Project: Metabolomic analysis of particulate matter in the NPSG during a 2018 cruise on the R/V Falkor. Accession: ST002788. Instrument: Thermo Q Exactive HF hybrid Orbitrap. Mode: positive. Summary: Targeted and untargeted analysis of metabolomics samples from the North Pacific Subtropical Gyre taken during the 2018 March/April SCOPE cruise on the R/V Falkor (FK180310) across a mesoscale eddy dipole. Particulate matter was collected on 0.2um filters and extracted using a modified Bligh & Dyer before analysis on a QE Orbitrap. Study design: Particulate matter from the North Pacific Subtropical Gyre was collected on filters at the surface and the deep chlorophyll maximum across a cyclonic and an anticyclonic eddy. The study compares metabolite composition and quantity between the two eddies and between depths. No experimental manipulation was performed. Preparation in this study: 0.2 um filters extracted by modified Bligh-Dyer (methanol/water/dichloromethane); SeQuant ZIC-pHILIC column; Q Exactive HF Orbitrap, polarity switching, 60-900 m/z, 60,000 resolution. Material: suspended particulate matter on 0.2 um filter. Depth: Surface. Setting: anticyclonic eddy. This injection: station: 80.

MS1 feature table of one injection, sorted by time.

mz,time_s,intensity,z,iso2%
310.186,605,5.7e4,-,-
96.089,605,4.9e4,-,-
272.149,605,4.1e4,-,-
197.081,605,3.7e4,-,-
141.091,606,2.3e5,-,-
155.070,606,1.7e5,-,-
215.128,606,1.5e5,-,-
131.118,606,1.3e5,-,-
320.207,606,1.3e5,-,-
308.171,606,1.2e5,-,-
324.202,606,1.1e5,-,-
350.218,606,9.5e4,-,-
255.159,606,9.2e4,-,-
271.154,606,8.8e4,-,-
332.207,606,7.2e4,-,-
143.070,606,6.9e4,-,-
302.196,606,6.9e4,-,-
245.139,606,6.2e4,-,-
366.213,606,6.1e4,-,-
294.191,606,6.0e4,-,-
187.144,606,5.8e4,-,-
239.164,606,5.7e4,-,-
251.164,606,5.6e4,-,-
225.149,606,5.5e4,-,-
103.051,606,5.5e4,-,-
299.149,606,5.2e4,-,-
196.097,606,5.1e4,-,-
335.189,606,4.4e4,-,-
275.149,606,4.4e4,-,-
257.102,606,4.3e4,-,-
175.112,606,3.8e4,-,-
313.044,606,3.8e4,-,-
189.076,607,7.2e4,-,-
210.113,607,6.5e4,-,-
294.155,607,5.5e4,-,-
244.118,607,5.0e4,-,-
236.149,607,4.0e4,-,-
346.186,607,4.0e4,-,-
179.107,608,2.2e5,-,-
109.076,608,2.0e5,-,-
167.107,608,1.8e5,-,-
153.055,608,1.6e5,-,-
107.086,608,1.6e5,-,-
113.071,608,1.3e5,-,-
105.070,608,1.2e5,-,-
200.994,608,1.1e5,-,-
180.102,608,1.0e5,-,-
110.060,608,9.6e4,-,-
151.075,608,9.3e4,-,-
121.065,608,9.1e4,-,-
138.055,608,8.9e4,-,-
186.113,608,8.6e4,-,-
241.107,608,7.9e4,-,-
133.101,608,6.9e4,-,-
172.097,608,6.3e4,-,-
224.128,608,5.4e4,-,-
106.066,608,5.3e4,-,-
241.004,608,5.0e4,-,-
259.118,608,5.0e4,-,-
102.128,608,4.4e4,-,-
304.212,609,4.7e4,-,-
248.095,609,4.3e4,-,-
149.133,609,4.3e4,-,-
274.129,609,3.5e4,-,-
90.092,610,4.3e4,-,-
169.134,611,7.0e4,-,-
120.973,611,3.6e4,-,-
380.228,612,1.3e5,-,-
87.045,612,9.4e4,-,-
131.070,612,8.4e4,-,-
346.223,612,6.1e4,-,-
313.165,612,4.8e4,-,-
153.102,612,4.5e4,-,-
362.217,613,1.3e5,-,-
185.154,613,5.0e4,-,-
198.149,613,4.9e4,-,-
331.175,613,4.3e4,-,-
259.008,613,3.5e4,-,-
327.180,613,3.3e4,-,-
101.080,613,2.9e4,-,-
86.061,614,1.6e5,-,-
382.244,614,6.9e4,-,-
183.113,614,4.3e4,-,-
142.123,614,3.8e4,-,-
376.197,615,4.0e4,-,-
97.040,615,4.4e4,-,-
175.112,615,4.1e4,-,-
360.238,615,3.6e4,-,-
106.050,617,1.7e5,-,-
143.011,617,3.7e4,-,-
139.112,618,1.7e5,-,-
95.050,618,8.5e4,-,-
315.180,618,4.9e4,-,-
360.202,618,4.6e4,-,-
96.089,618,4.6e4,-,-
266.124,618,4.2e4,-,-
222.149,618,3.5e4,-,-
111.068,618,3.4e4,-,-
362.181,618,3.1e4,-,-
392.228,619,1.2e5,-,-
